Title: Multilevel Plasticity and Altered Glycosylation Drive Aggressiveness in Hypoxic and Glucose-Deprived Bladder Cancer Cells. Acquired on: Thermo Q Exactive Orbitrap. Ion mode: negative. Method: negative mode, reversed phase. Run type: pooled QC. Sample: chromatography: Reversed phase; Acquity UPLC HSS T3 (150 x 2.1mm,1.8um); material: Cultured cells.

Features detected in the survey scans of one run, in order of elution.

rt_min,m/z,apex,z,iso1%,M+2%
3.83,174.9495,9.8e4,-,-,-
3.83,412.8392,8.3e4,-,-,-
3.83,240.9332,8.0e4,-,-,-
3.83,207.9761,6.3e4,-,-,-
3.85,178.9919,2.8e5,-,-,-
3.85,174.9697,2.7e5,-,-,-
3.85,228.1608,2.6e5,-,-,-
3.85,465.8212,2.3e5,-,-,-
3.85,252.9949,2.1e5,-,-,-
3.85,174.9479,2.0e5,-,-,-
3.85,214.8990,1.9e5,-,-,-
3.85,187.1338,1.9e5,-,-,-
3.85,178.9692,1.9e5,-,-,-
3.85,214.8693,1.3e5,-,-,-
3.85,187.8764,1.3e5,-,-,-
3.85,150.9930,1.2e5,-,-,-
3.85,224.9289,9.4e4,-,-,-
3.85,241.9220,8.9e4,-,-,-
3.85,283.8761,8.8e4,-,-,-
3.85,229.9643,8.5e4,-,-,-
3.85,189.8736,8.4e4,-,-,-
3.85,187.8690,6.5e4,-,-,-
3.85,171.0197,6.4e4,-,-,-
3.87,178.9711,1.1e5,-,-,-
3.87,277.9157,1.0e5,-,-,-
3.87,194.9897,9.2e4,-,-,-
3.87,222.8636,8.5e4,-,-,-
3.87,174.8289,8.4e4,-,-,-
3.87,392.8487,8.2e4,-,-,-
3.87,313.8309,6.7e4,-,-,-
3.87,332.8628,6.5e4,-,-,-
3.89,134.9138,8.2e4,-,-,-
3.89,161.0451,7.8e4,-,-,-
3.89,338.8417,6.9e4,-,-,-
3.92,151.1123,1.4e5,-,-,-
3.92,181.8998,1.2e5,-,-,-
3.92,178.9201,7.7e4,-,-,-
3.92,285.9094,7.5e4,-,-,-
3.94,246.9658,9.8e4,-,-,-
3.94,378.8463,9.3e4,-,-,-
3.96,316.8021,1.8e5,-,-,-
3.96,137.0349,1.0e5,-,-,-
3.98,236.0967,1.7e5,-,-,-
3.98,325.8344,1.4e5,-,-,-
3.98,518.8332,8.9e4,-,-,-
3.98,305.9103,8.3e4,-,-,-
3.98,275.8805,8.0e4,-,-,-
3.98,375.8170,7.1e4,-,-,-
3.98,326.8531,6.5e4,-,-,-
4.00,92.9190,9.8e4,-,-,-
4.00,296.9486,9.3e4,-,-,-
4.00,148.9423,9.3e4,-,-,-
4.00,299.8359,8.9e4,-,-,-
4.00,195.9390,7.5e4,-,-,-
4.00,389.8928,6.9e4,-,-,-
4.00,211.9084,6.9e4,-,-,-
4.00,308.9079,6.8e4,-,-,-
4.02,166.8914,1.9e5,-,-,-
4.02,214.8907,1.1e5,-,-,-
4.02,218.9704,9.9e4,-,-,-
4.02,316.8262,8.4e4,-,-,-
4.02,182.9051,6.8e4,-,-,-
4.02,144.9087,6.3e4,-,-,-
4.05,288.8074,9.3e4,-,-,-
4.05,367.8469,7.7e4,-,-,-
4.05,522.7743,7.0e4,-,-,-
4.07,188.9490,2.4e5,-,-,-
4.07,358.9737,8.1e4,-,-,-
4.07,101.9239,7.8e4,-,-,-
4.07,336.8935,7.6e4,-,-,-
4.07,456.7567,7.3e4,-,-,-
4.07,372.9895,6.8e4,-,-,-
4.07,257.9544,6.5e4,-,-,-
4.07,226.8624,6.1e4,-,-,-
4.09,309.8680,1.1e5,-,-,-
4.09,191.0348,8.8e4,-,-,-
4.09,308.9353,7.1e4,-,-,-
4.09,222.8746,6.5e4,-,-,-
4.11,303.9128,1.6e5,-,-,-
4.11,418.8959,9.1e4,-,-,-
4.11,294.8800,8.7e4,-,-,-
4.11,338.8416,8.5e4,-,-,-
4.11,407.7929,7.9e4,-,-,-
4.11,327.8318,7.4e4,-,-,-
4.13,279.8498,7.3e4,-,-,-
4.13,199.8942,6.7e4,-,-,-
4.16,321.8900,2.1e5,-,-,-
4.16,258.9526,7.8e4,-,-,-
4.18,119.9143,1.7e5,-,-,-
4.18,197.1183,1.4e5,-,-,-
4.18,464.8234,1.0e5,-,-,-
4.18,467.8205,7.1e4,-,-,-
4.18,184.9629,6.9e4,-,-,-
4.18,202.0091,6.7e4,-,-,-
4.18,311.8588,6.2e4,-,-,-
4.18,326.9046,5.8e4,-,-,-
4.20,195.0696,3.1e5,-,-,-
4.20,284.9188,1.8e5,-,-,-
4.20,242.9003,1.5e5,-,-,-
4.20,323.8595,1.3e5,-,-,-
4.20,175.8733,1.3e5,-,-,-
4.20,178.9857,1.0e5,-,-,-
4.20,305.0831,1.0e5,-,-,-
4.20,169.8872,6.7e4,-,-,-
4.20,182.9668,6.4e4,-,-,-
4.20,187.8680,6.2e4,-,-,-
4.22,214.8910,1.2e5,-,-,-
4.22,226.9812,9.0e4,-,-,-
4.22,190.9353,9.0e4,-,-,-
4.22,184.9503,8.3e4,-,-,-
4.22,307.9381,7.9e4,-,-,-
4.22,246.9268,6.6e4,-,-,-
4.24,326.8310,1.8e5,-,-,-
4.24,188.0927,1.8e5,-,-,-
4.24,239.1293,1.4e5,-,-,-
4.24,169.0866,1.2e5,-,-,-
4.24,168.9312,1.0e5,-,-,-
4.24,161.9330,8.8e4,-,-,-
4.24,159.9815,8.5e4,-,-,-
4.24,424.7845,8.4e4,-,-,-
4.24,264.9640,7.7e4,-,-,-
4.24,80.9737,7.3e4,-,-,-
4.24,270.9129,6.6e4,-,-,-
4.24,199.0583,6.5e4,-,-,-
4.24,353.8711,6.2e4,-,-,-
4.24,218.9314,6.0e4,-,-,-
4.27,186.8735,7.8e4,-,-,-
4.27,119.9381,6.6e4,-,-,-
4.29,239.0930,1.4e5,-,-,-
4.29,178.9711,9.2e4,-,-,-
4.31,483.8082,1.6e5,-,-,-
4.31,298.1305,1.1e5,-,-,-
4.31,137.9094,9.8e4,-,-,-
4.31,313.8310,7.1e4,-,-,-
4.33,408.7899,1.5e5,-,-,-
4.33,226.9133,1.2e5,-,-,-
4.33,178.9856,8.6e4,-,-,-
4.33,207.9762,7.0e4,-,-,-
4.33,152.8944,6.7e4,-,-,-
4.35,293.9051,2.4e5,-,-,-
4.35,151.9041,1.5e5,-,-,-
4.35,369.8428,1.3e5,-,-,-
4.35,159.0658,7.5e4,-,-,-
4.35,257.9542,6.8e4,-,-,-
4.37,232.9250,2.1e5,-,-,-
4.37,283.2650,7.7e4,-,-,-
4.37,308.9079,7.5e4,-,-,-
4.37,208.0981,7.5e4,-,-,-
4.40,340.8493,6.4e4,-,-,-
4.42,193.0504,1.1e5,-,-,-
4.42,161.8420,8.6e4,-,-,-
4.42,187.8540,6.8e4,-,-,-
4.44,301.0616,2.5e5,-,-,-
4.44,299.8254,1.1e5,-,-,-
4.44,294.8800,7.7e4,-,-,-
4.44,455.7921,6.3e4,-,-,-
4.46,176.9614,1.7e5,-,-,-
4.46,334.8652,1.1e5,-,-,-
4.46,201.1131,9.9e4,-,-,-
4.46,191.0348,7.9e4,-,-,-
4.46,294.9833,7.6e4,-,-,-
4.48,267.8752,1.0e5,-,-,-
4.48,316.8155,8.7e4,-,-,-
4.48,192.9100,7.8e4,-,-,-
4.48,235.9956,6.7e4,-,-,-
4.50,357.0629,2.3e5,-,-,-
4.50,161.0352,8.3e4,-,-,-
4.50,178.9711,7.9e4,-,-,-
4.50,199.0975,7.8e4,-,-,-
4.53,329.2345,8.9e4,-,-,-
4.53,165.0405,6.8e4,-,-,-
4.53,316.8262,6.7e4,-,-,-
4.53,174.9336,6.6e4,-,-,-
4.55,467.8357,1.2e5,-,-,-
4.55,534.8061,1.1e5,-,-,-
4.55,190.9193,5.8e4,-,-,-
4.57,290.9350,1.2e5,-,-,-
4.57,100.9525,1.1e5,-,-,-
4.57,296.9827,6.7e4,-,-,-
4.59,305.9105,9.3e4,-,-,-
4.59,230.9866,8.9e4,-,-,-
4.59,376.8524,6.5e4,-,-,-
4.61,196.9210,1.9e5,-,-,-
4.61,456.7892,1.7e5,-,-,-
4.61,212.9162,1.5e5,-,-,-
4.61,248.8877,1.1e5,-,-,-
4.61,297.9317,9.3e4,-,-,-
4.61,299.8361,8.4e4,-,-,-
4.61,144.9587,7.3e4,-,-,-
4.61,171.8708,6.2e4,-,-,-
4.64,318.8921,2.1e5,-,-,-
4.64,199.1340,1.1e5,-,-,-
4.64,324.8799,9.6e4,-,-,-
4.64,296.9486,8.2e4,-,-,-
4.64,333.7928,7.2e4,-,-,-
4.64,187.8693,6.6e4,-,-,-
4.66,309.8681,9.4e4,-,-,-
4.66,424.7847,8.3e4,-,-,-
4.66,199.8943,7.5e4,-,-,-
4.66,80.9738,7.2e4,-,-,-
